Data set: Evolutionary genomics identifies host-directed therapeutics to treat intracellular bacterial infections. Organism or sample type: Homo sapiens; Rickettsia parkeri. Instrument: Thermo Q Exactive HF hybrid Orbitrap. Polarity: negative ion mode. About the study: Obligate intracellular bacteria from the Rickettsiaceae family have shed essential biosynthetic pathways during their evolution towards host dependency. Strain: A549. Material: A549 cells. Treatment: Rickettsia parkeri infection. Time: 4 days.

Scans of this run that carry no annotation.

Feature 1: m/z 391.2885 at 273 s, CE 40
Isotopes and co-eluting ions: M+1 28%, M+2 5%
301.8071(9)
104.0720(3)
98.1391(2)
76.1677(2)
59.1537(2)
59.0125(100)
56.3062(2)

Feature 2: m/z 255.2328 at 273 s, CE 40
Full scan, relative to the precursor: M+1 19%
255.2328(100)
63.8070(1)

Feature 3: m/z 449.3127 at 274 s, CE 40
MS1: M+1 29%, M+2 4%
301.8123(99)
301.7731(100)
130.9238(44)
91.9619(46)

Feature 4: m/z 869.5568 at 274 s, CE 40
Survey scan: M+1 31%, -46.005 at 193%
869.5597(100)
764.4186(15)
611.0530(19)
500.3840(15)
403.2609(38)
381.4390(16)
301.8169(48)
301.7735(91)
241.0139(31)
144.8577(14)
111.9559(14)
90.9920(13)
78.9577(90)

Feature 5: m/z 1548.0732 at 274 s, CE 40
773.5356(78)
281.2488(100)
152.9952(3)

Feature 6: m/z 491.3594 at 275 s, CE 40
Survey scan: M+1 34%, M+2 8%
487.4507(23)
301.7823(100)
272.2896(20)
206.9403(20)

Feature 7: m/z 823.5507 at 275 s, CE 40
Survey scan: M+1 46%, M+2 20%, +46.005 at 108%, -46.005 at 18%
823.5419(72)
821.6601(12)
646.1118(14)
331.2638(40)
307.2639(98)
305.2481(100)
303.2327(12)
301.7983(17)
283.2642(18)
281.2479(64)
228.2416(12)
95.0130(10)
78.9579(20)

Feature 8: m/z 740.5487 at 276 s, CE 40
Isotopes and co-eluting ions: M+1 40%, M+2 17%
740.5475(54)
301.7868(16)
288.2926(100)
241.2173(41)
200.0761(4)
171.0068(4)
152.9947(13)
131.1585(3)
78.9580(18)
53.9978(3)

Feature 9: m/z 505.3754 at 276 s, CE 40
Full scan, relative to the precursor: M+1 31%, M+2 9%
445.3542(7)
383.0479(2)
331.2685(2)
301.8121(6)
301.7696(6)
124.0395(2)
59.0125(100)

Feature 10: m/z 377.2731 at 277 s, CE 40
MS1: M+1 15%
301.8030(100)
278.3214(80)
242.2038(88)
103.8550(76)
71.9781(79)

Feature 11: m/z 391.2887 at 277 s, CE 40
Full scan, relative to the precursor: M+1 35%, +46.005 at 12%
301.8039(10)
85.1816(3)
81.3885(3)
76.2186(3)
67.8851(3)
65.3301(4)
59.0125(100)

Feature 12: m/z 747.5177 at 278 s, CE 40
747.5220(53)
687.5377(21)
673.5363(16)
660.4701(29)
283.2654(23)
281.2487(87)
269.2481(20)
255.2326(76)
254.2197(10)
253.2174(22)
197.2238(9)
168.0431(16)
152.9957(26)
104.0614(7)
78.9579(100)
61.9875(10)

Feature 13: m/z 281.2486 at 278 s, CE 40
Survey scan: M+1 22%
281.2483(100)
281.1743(1)

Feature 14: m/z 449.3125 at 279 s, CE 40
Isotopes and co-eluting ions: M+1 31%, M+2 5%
447.0453(100)
396.8817(99)
301.7732(98)
168.9170(88)
89.0681(88)

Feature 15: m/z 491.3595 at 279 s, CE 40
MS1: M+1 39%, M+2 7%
301.7856(100)
284.1472(24)
103.8689(24)
52.0000(26)

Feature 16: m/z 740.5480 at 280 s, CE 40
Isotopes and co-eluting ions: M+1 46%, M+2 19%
740.5476(68)
698.0491(4)
564.5151(4)
450.1489(4)
419.1203(4)
409.8951(5)
348.9251(4)
301.7959(8)
288.2924(100)
286.9329(4)
241.2173(40)
225.7984(4)
215.8873(5)
152.9952(13)
78.9580(19)
52.0404(4)

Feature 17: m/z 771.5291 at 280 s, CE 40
771.5189(17)
714.5085(34)
620.0436(8)
519.4009(6)
305.2505(9)
301.8141(7)
301.7772(8)
281.2493(23)
279.2331(10)
253.2176(100)
78.9578(16)
57.9719(5)

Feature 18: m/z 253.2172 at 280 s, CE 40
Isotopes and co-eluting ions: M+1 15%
253.2171(100)
109.8821(1)

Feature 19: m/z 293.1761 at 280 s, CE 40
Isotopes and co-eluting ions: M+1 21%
293.1763(59)
249.1850(26)
236.1052(77)
221.1540(100)
220.1464(55)
216.1626(5)
193.1587(54)
192.1153(25)
136.0880(27)
96.9594(13)
83.1197(5)
71.0129(6)

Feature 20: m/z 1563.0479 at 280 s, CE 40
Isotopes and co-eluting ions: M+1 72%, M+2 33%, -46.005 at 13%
859.5359(100)
859.3433(3)
305.2491(9)
301.8138(2)
301.7711(5)
283.2641(12)
277.2175(8)
255.2330(14)
241.0110(12)
223.0015(3)
152.9946(8)

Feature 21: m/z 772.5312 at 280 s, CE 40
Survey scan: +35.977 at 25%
772.5209(38)
715.5165(28)
685.4788(68)
301.7845(26)
295.2650(24)
281.2492(87)
269.2472(33)
254.2201(45)
253.2178(100)
152.9949(82)
86.0222(20)
78.9579(90)
59.8864(22)

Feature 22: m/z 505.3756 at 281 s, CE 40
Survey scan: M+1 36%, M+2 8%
445.3526(7)
331.2662(3)
301.7841(6)
59.0125(100)

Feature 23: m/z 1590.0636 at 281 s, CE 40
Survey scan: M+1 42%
886.5562(90)
885.5535(65)
860.5386(100)
859.5350(81)
306.2517(6)
305.2488(26)
284.2687(5)
283.2641(18)
282.2507(8)
281.2478(29)
277.2162(9)
255.2332(24)
241.0120(43)
223.0012(10)
201.0280(4)
162.7728(4)
152.9950(24)
138.0100(5)

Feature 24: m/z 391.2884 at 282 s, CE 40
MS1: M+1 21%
301.7960(17)
181.5166(4)
111.6944(3)
89.7864(3)
77.6306(3)
74.9574(3)
59.4808(3)
59.0126(100)
57.5324(3)
50.4713(4)

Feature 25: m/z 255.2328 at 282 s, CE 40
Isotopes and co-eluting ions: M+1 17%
255.2328(100)
70.0569(1)

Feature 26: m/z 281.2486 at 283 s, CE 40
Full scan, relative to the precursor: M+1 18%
281.2486(100)
70.3107(1)

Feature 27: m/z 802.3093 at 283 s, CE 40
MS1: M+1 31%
692.3397(90)
629.2211(5)
589.0156(5)
367.3584(100)
311.9765(7)
301.7830(7)
173.0790(5)
76.9260(5)

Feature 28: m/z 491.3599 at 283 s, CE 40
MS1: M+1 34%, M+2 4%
301.7803(100)
285.0835(30)
244.3056(29)
144.0567(35)

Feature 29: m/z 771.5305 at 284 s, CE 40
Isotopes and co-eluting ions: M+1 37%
714.5092(34)
301.8094(9)
281.2480(7)
279.2310(12)
253.2171(100)
235.9018(6)
78.9578(11)

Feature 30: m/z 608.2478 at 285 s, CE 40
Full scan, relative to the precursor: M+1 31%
608.2478(41)
479.0557(3)
301.7964(16)
283.2643(100)
203.2032(3)

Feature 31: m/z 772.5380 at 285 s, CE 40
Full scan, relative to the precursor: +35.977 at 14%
715.5125(66)
685.4814(44)
301.7876(25)
281.2492(24)
254.2192(93)
253.2164(100)
152.9951(58)
78.9580(73)

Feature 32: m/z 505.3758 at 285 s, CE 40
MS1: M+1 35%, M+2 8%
445.3570(7)
331.2671(3)
301.8078(5)
59.0126(100)

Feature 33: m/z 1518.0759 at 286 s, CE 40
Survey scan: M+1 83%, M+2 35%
714.5096(100)
365.8108(2)
301.8005(8)
281.2465(3)
279.2308(4)
253.2173(100)
227.2018(4)
225.1869(3)
168.0424(3)

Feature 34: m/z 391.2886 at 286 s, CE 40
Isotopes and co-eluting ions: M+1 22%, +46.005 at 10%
301.7888(16)
159.1907(3)
148.9902(4)
59.0126(100)
50.9259(4)

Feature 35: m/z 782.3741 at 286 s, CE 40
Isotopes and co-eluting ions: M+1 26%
501.2380(7)
301.8069(24)
152.9942(7)
78.9579(11)
71.1012(6)
59.0125(100)

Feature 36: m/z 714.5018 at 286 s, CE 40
714.5104(11)
478.2947(5)
253.2476(3)
253.2172(100)
253.1857(3)
227.2016(2)
78.9578(7)

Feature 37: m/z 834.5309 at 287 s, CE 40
747.4944(31)
437.2678(13)
419.2579(41)
301.7949(39)
283.2643(100)
152.9951(60)
78.9577(60)

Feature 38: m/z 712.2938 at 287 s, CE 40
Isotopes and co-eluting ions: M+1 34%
475.7591(25)
461.3981(21)
381.8287(23)
305.6663(23)
301.7827(100)
72.9725(25)

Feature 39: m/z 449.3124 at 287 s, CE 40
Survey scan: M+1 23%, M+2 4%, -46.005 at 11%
405.9360(58)
301.8080(57)
301.7770(100)
213.1252(51)

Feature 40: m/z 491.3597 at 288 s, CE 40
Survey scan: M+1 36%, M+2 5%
301.7870(100)
227.2490(53)
160.7279(50)
138.2644(52)
102.6514(55)
78.4780(49)
64.4775(52)
61.1102(50)
59.0127(54)
50.3034(47)

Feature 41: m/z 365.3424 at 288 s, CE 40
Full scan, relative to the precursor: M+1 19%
365.3424(100)
335.1103(2)
301.8057(12)
301.7631(4)
98.1157(2)
63.9126(2)

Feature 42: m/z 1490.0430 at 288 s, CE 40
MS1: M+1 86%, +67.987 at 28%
1174.5669(7)
760.5168(88)
673.4821(100)
419.2584(12)
391.2242(11)
301.7982(8)
283.2637(69)
281.2492(25)
255.2328(60)
253.2185(19)
200.0336(5)
152.9948(61)

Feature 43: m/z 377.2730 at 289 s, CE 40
301.7839(100)
265.0589(55)
238.0177(64)
156.1495(60)
106.0827(62)
52.0604(53)

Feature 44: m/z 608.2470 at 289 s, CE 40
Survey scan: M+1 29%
608.2457(40)
283.2641(100)
206.1571(3)
154.8284(3)

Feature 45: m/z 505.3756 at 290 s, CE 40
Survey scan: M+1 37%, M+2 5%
445.3563(8)
301.7794(7)
59.0125(100)

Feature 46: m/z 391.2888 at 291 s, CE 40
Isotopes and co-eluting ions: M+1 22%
369.3847(4)
328.0807(4)
301.7982(14)
271.1451(4)
225.7571(4)
189.9680(4)
59.0125(100)

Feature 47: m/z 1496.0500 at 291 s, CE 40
748.5228(99)
747.5199(95)
441.9272(3)
436.2107(3)
388.2594(3)
301.8121(7)
301.7706(7)
282.2506(27)
281.2487(100)
262.0962(3)
256.2367(11)
255.2328(41)
235.8431(3)
171.0063(4)
152.9948(14)

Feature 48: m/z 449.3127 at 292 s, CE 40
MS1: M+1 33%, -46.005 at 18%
301.7831(100)
255.9310(25)
224.0940(26)
162.1769(28)
91.9583(28)
53.9385(23)

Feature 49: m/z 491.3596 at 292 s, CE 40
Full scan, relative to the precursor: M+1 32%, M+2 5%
301.8079(100)
291.7249(58)
215.2606(62)
202.1283(55)

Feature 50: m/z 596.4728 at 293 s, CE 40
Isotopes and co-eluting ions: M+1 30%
358.2413(20)
301.7873(19)
271.2094(100)
255.2345(38)
209.1965(14)
182.8070(13)
140.0943(14)

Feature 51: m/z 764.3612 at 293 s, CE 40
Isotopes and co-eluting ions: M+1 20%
425.3611(67)
407.3523(95)
363.3634(100)
301.7949(60)
78.8838(45)

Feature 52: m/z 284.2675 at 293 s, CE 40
284.2680(100)
275.7908(4)
260.2361(4)
208.1527(5)
181.1603(4)
50.9054(4)

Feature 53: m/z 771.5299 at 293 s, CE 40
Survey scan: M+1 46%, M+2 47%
301.8027(49)
253.2170(100)
247.7261(22)
78.9579(40)
59.0125(39)

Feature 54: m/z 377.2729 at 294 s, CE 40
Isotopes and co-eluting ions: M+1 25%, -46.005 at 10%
301.7855(100)
291.8098(61)
114.8145(54)
83.7561(50)
68.2171(48)
60.8547(51)
59.6541(49)
57.1373(50)
52.2357(49)
50.5000(50)

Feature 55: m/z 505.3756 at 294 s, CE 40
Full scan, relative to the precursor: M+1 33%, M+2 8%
445.3528(8)
331.2678(3)
301.8112(4)
301.7695(3)
59.0125(100)

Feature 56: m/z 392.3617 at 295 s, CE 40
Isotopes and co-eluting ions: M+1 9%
392.3616(100)
301.7835(4)
79.5422(3)
68.6687(3)
59.0125(23)
56.7474(3)

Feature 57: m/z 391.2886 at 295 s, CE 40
331.2668(5)
301.8088(11)
253.7505(4)
239.2379(3)
103.8485(3)
93.0852(3)
86.0210(4)
59.0126(100)

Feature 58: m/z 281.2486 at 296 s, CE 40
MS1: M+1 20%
281.2485(100)
73.9752(1)

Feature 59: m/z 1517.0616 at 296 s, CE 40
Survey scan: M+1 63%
786.5399(13)
761.5156(43)
760.5139(55)
700.4996(18)
674.4857(36)
673.4827(53)
539.1551(9)
419.2594(11)
301.7877(48)
284.2678(33)
283.2649(100)
281.2483(35)
255.2316(13)
254.2210(17)
253.2178(32)
194.9145(9)
152.9950(87)
112.5448(9)

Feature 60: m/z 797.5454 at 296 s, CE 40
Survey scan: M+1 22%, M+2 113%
740.5256(94)
301.8093(55)
279.2318(100)
253.2169(90)
249.2969(50)

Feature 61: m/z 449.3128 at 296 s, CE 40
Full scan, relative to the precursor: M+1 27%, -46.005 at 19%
301.7778(100)
241.3423(28)
140.9792(27)
131.0219(21)
127.1791(21)
104.7402(22)

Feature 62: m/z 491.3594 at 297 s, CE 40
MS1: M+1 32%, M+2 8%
449.0803(79)
301.7795(100)
158.9415(68)
140.1379(76)
73.0254(77)

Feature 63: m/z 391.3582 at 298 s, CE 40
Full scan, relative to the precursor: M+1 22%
391.3586(100)
325.1088(2)
301.8064(4)
233.1904(2)
155.9830(2)
73.0292(2)
59.0125(50)

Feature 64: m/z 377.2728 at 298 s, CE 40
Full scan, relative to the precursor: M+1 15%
301.7950(100)
196.9406(71)
152.1160(80)
135.8738(63)

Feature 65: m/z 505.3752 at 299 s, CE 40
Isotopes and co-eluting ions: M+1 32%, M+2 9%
445.3539(9)
331.2686(2)
301.8110(3)
301.7695(4)
59.0125(100)

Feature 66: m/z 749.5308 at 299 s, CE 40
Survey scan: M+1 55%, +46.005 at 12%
749.5294(48)
675.5290(23)
611.1263(10)
307.0422(9)
301.8012(10)
283.2636(93)
255.2327(100)
226.1902(22)
225.1861(22)
164.9480(9)
152.9944(11)
78.9577(43)

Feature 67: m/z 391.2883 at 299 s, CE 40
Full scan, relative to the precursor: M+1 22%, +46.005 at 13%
301.7803(12)
246.1388(3)
59.0125(100)
55.9737(2)

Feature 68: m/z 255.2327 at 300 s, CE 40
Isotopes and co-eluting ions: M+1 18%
255.2328(100)
75.5985(1)

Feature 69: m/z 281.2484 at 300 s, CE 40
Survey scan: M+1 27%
281.2483(100)
70.3103(1)

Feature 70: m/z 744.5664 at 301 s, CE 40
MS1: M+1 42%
687.5439(68)
657.4824(5)
555.6141(4)
375.2345(5)
327.2327(4)
301.8070(7)
301.7667(7)
254.2486(8)
168.0416(25)
97.1086(3)
78.9578(100)
72.0751(3)

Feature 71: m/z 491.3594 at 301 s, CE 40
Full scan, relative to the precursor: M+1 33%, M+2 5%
426.8147(51)
301.7980(100)
173.0476(52)
159.5909(48)
134.4167(43)
87.7432(50)
85.6478(47)
79.4483(50)
61.2970(40)
56.5799(41)
51.7735(46)

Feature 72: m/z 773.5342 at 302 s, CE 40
773.5338(47)
517.1916(5)
330.0597(5)
307.2646(12)
301.7791(20)
283.2655(7)
281.2484(100)
279.2306(20)
253.2169(7)
220.0705(5)
152.9947(15)
152.0404(5)
78.9578(25)

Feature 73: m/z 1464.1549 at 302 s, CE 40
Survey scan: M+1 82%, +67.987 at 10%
761.5099(3)
760.5117(3)
687.5450(100)
674.4860(2)
673.4872(3)
283.2630(4)
168.0421(33)
152.9949(3)

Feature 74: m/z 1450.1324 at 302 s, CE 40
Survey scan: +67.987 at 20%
1367.1299(2)
748.5715(3)
747.5694(6)
689.5020(2)
688.5483(89)
687.5453(100)
687.4089(4)
301.7954(9)
169.0464(3)
168.0422(64)
122.9839(3)
